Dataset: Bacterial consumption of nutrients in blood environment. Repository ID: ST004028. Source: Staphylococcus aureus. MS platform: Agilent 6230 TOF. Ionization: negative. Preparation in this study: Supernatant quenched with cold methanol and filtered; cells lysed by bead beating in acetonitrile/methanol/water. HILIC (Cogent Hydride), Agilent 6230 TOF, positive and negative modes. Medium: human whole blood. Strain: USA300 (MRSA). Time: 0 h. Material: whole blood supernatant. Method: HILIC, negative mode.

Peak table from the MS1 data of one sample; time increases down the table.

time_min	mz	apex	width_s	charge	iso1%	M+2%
9.17	920.651	1.5e4	52	-	-	-
9.17	304.001	8.9e3	70	-	-	-
9.19	1017.655	1.7e4	14	1	68	23
9.19	852.663	1.5e4	44	-	-	-
9.19	366.867	1.4e4	57	-	-	-
9.19	1022.586	1.2e4	21	-	-	-
9.19	618.753	1.2e4	45	-	-	-
9.19	936.625	1.1e4	42	-	-	-
9.19	298.880	9.7e3	52	-	-	-
9.19	938.630	8.5e3	42	-	-	-
9.19	870.650	7.0e3	38	-	-	-
9.21	366.138	7.0e3	45	-	-	-
9.21	952.621	6.8e3	14	-	-	-
9.21	1090.579	6.3e3	44	-	-	-
9.22	532.791	2.8e4	50	-	-	-
9.22	534.790	1.3e4	50	-	-	-
9.22	670.765	1.2e4	75	-	-	-
9.22	940.641	1.0e4	40	-	-	-
9.22	990.637	6.7e3	50	1	54	-
9.22	769.707	6.5e3	43	-	-	-
9.24	448.830	3.5e4	53	-	-	-
9.24	784.677	1.4e4	40	1	32	-
9.26	380.842	2.4e4	46	-	-	-
9.26	548.766	1.2e4	37	-	-	-
9.26	90.130	9.2e3	9	-	-	-
9.26	145.961	7.8e3	15	-	-	-
9.27	296.881	3.6e4	53	-	-	-
9.27	464.804	1.6e4	45	-	-	-
9.27	854.667	1.0e4	47	-	-	-
9.27	702.720	9.9e3	38	-	-	-
9.27	632.729	7.3e3	41	-	-	-
9.29	616.752	2.0e4	46	-	-	-
9.29	922.653	1.0e4	53	-	-	-
9.31	198.945	1.4e4	113	-	-	-
9.31	685.746	6.6e3	59	-	-	-
9.32	450.829	1.2e4	54	-	-	-
9.32	602.778	1.2e4	61	-	-	-
9.32	1020.592	7.4e3	45	-	-	-
9.34	770.704	1.3e4	52	-	-	-
9.34	466.803	7.5e3	43	-	-	-
9.34	674.715	7.5e3	58	-	-	-
9.34	207.086	7.1e3	21	-	-	-
9.34	716.694	6.2e3	41	-	-	-
9.36	684.740	2.6e4	53	-	-	-
9.36	302.003	1.9e4	68	-	-	-
9.36	518.816	1.2e4	68	-	-	-
9.36	214.919	1.1e4	52	-	-	-
9.36	382.841	8.9e3	45	-	-	-
9.36	1088.576	6.9e3	52	-	-	-
9.37	686.740	1.4e4	48	-	-	-
9.37	826.664	7.1e3	45	-	-	-
9.37	828.674	6.8e3	22	-	-	-
9.39	700.714	1.8e4	43	-	-	-
9.39	868.641	9.1e3	45	-	-	-
9.44	136.991	7.6e3	18	-	-	-
9.44	910.630	6.3e3	44	-	-	-
9.46	349.106	6.4e3	14	-	-	-
9.47	331.002	1.4e4	40	-	-	-
9.47	266.935	8.1e3	7	-	-	-
9.49	828.672	7.2e3	37	-	-	-
9.51	332.997	1.2e4	25	-	-	-
9.54	753.731	6.4e3	59	-	-	-
9.56	1022.588	9.6e3	14	-	-	-
9.56	758.680	6.7e3	45	-	-	-
9.56	933.597	6.2e3	10	-	-	-
9.62	269.086	9.1e3	8	-	-	-
9.64	744.710	7.2e3	45	-	-	-
9.64	202.891	6.4e3	11	-	-	-
9.66	118.930	1.7e4	134	-	-	-
9.66	332.993	1.0e4	20	-	-	-
9.66	422.829	8.8e3	127	-	-	-
9.66	810.687	7.9e3	54	-	-	-
9.66	590.752	6.9e3	69	-	-	-
9.66	933.606	6.4e3	13	-	-	-
9.67	269.091	1.1e4	7	-	-	-
9.67	438.803	7.1e3	72	-	-	-
9.69	658.740	8.3e3	87	-	-	-
9.71	726.728	7.6e3	115	-	-	-
9.72	742.701	7.2e3	57	-	-	-
9.74	968.004	2.9e4	308	-	-	-
9.74	223.079	1.2e4	16	-	-	-
9.76	212.957	2.5e4	5	-	-	-
9.76	502.844	8.1e3	61	-	-	-
9.76	120.927	8.1e3	106	-	-	-
9.76	186.968	7.2e3	29	-	-	-
9.76	424.826	6.3e3	125	-	-	-
9.77	136.990	1.2e4	8	-	-	-
9.77	266.933	1.1e4	98	-	-	-
9.77	354.841	7.2e3	97	-	-	-
9.77	224.078	6.3e3	21	-	-	-
9.79	269.093	1.1e4	6	-	-	-
9.81	265.094	1.3e4	11	-	-	-
9.81	269.088	1.1e4	16	-	-	-
9.81	254.954	6.3e3	12	-	-	-
9.84	239.016	1.8e4	15	-	-	-
9.84	181.982	1.0e4	12	-	-	-
9.84	223.069	9.7e3	10	-	-	-
9.86	806.738	7.1e3	80	-	-	-
9.87	338.865	9.7e3	10	-	-	-
9.87	186.971	9.0e3	10	-	-	-
9.87	261.000	7.6e3	7	-	-	-
9.87	177.062	6.9e3	21	-	-	-
9.89	276.973	7.1e3	13	-	-	-
9.89	792.843	6.3e3	8	-	-	-
9.91	362.939	6.8e3	48	-	-	-
9.91	506.789	6.8e3	100	-	-	-
9.91	722.780	6.3e3	69	-	-	-
9.92	574.778	8.5e3	96	-	-	-
9.92	226.061	7.1e3	10	-	-	-
9.92	418.883	6.6e3	58	-	-	-
9.94	1038.011	8.6e3	16	-	-	-
9.96	196.025	6.4e3	55	-	-	-
9.97	490.816	9.2e3	89	-	-	-
9.97	794.711	8.1e3	67	-	-	-
9.97	251.100	6.7e3	12	-	-	-
9.97	282.908	6.3e3	9	-	-	-
9.99	145.964	1.6e4	10	-	-	-
9.99	219.939	7.2e3	29	-	-	-
10.01	872.726	7.8e3	78	-	-	-
10.01	576.777	6.4e3	113	-	-	-
10.02	250.130	1.1e4	26	-	-	-
10.02	223.059	9.3e3	5	-	-	-
10.02	710.752	8.7e3	90	-	-	-
10.02	302.002	7.4e3	25	-	-	-
10.02	262.909	6.7e3	42	-	-	-
10.04	792.858	6.3e3	8	-	-	-
10.04	409.180	6.3e3	7	-	-	-
10.06	220.939	1.5e4	26	-	-	-
10.06	643.414	7.4e3	190	-	-	-
10.06	644.766	6.3e3	52	-	-	-
10.07	301.066	1.7e4	61	-	-	-
10.07	366.138	1.6e4	44	-	-	-
10.07	270.879	9.1e3	116	-	-	-
10.07	570.832	7.5e3	109	-	-	-
10.07	326.183	6.9e3	19	-	-	-
10.09	700.480	3.4e4	313	-	-	-
10.09	745.482	3.3e4	69	1	54	-
10.09	339.228	2.6e4	132	1	32	-
10.09	298.151	1.9e4	54	-	-	-
10.09	642.765	1.0e4	42	-	-	-
10.09	404.266	9.3e3	151	-	-	-
10.09	217.936	7.9e3	30	-	-	-
10.09	256.129	7.2e3	15	-	-	-
10.09	515.388	7.0e3	124	-	-	-
10.12	182.988	1.0e4	25	-	-	-
10.12	105.960	8.3e3	191	-	-	-
10.14	403.263	2.4e4	150	-	-	-
10.16	1037.995	7.6e3	12	-	-	-
10.16	712.751	7.4e3	38	-	-	-
10.16	560.803	6.3e3	96	-	-	-
10.17	788.765	1.0e4	116	-	-	-
10.17	579.380	9.4e3	198	-	-	-
10.17	862.703	6.4e3	51	-	-	-
10.19	636.818	1.7e4	107	-	-	-
10.19	262.089	1.4e4	43	-	-	-
10.19	815.475	6.3e3	68	-	-	-
10.21	250.119	1.1e4	13	-	-	-
10.22	270.069	7.6e3	13	-	-	-
10.22	331.079	6.3e3	21	-	-	-
10.22	486.869	6.1e3	108	-	-	-
10.24	182.991	1.0e4	9	-	-	-
10.24	194.099	9.4e3	24	-	-	-
10.24	208.971	7.1e3	32	-	-	-
10.24	217.015	6.4e3	6	-	-	-
10.26	480.132	7.1e3	32	-	-	-
10.26	792.850	6.7e3	42	-	-	-
10.27	330.077	3.3e4	32	-	-	-
10.27	266.935	1.1e4	23	-	-	-
10.27	226.051	9.1e3	10	-	-	-
10.27	177.063	8.9e3	59	-	-	-
10.27	225.060	8.9e3	33	-	-	-
10.27	276.972	8.2e3	9	-	-	-
10.27	296.977	8.1e3	65	-	-	-
10.27	344.964	7.9e3	7	-	-	-
10.27	362.940	7.0e3	43	-	-	-
10.27	248.041	7.0e3	18	-	-	-
10.29	239.016	3.4e4	11	-	-	-
10.29	260.997	1.3e4	11	-	-	-
10.29	322.085	9.6e3	20	-	-	-
10.29	328.986	7.5e3	11	-	-	-
10.29	412.947	6.9e3	12	-	-	-
10.29	66.000	6.7e3	114	-	-	-
10.31	364.087	2.6e4	24	-	-	-
10.31	138.018	1.8e4	219	-	-	-
10.31	251.097	7.8e3	37	-	-	-
10.31	712.758	7.5e3	77	-	-	-
10.31	677.543	6.2e3	66	-	-	-
10.32	1038.010	7.7e3	9	-	-	-
10.32	196.026	6.4e3	46	-	-	-
10.34	151.050	3.1e4	121	-	-	-
10.34	253.093	2.0e4	34	-	-	-
10.34	90.126	1.2e4	17	-	-	-
10.36	649.512	2.1e4	76	1	48	-
10.36	496.306	6.3e3	57	-	-	-
10.36	379.154	6.2e3	41	-	-	-
10.37	207.087	1.3e4	33	-	-	-
10.37	270.077	9.4e3	19	-	-	-
10.37	242.021	8.3e3	80	-	-	-
10.39	813.469	2.8e4	63	1	59	-
10.39	112.040	2.8e4	97	-	-	-
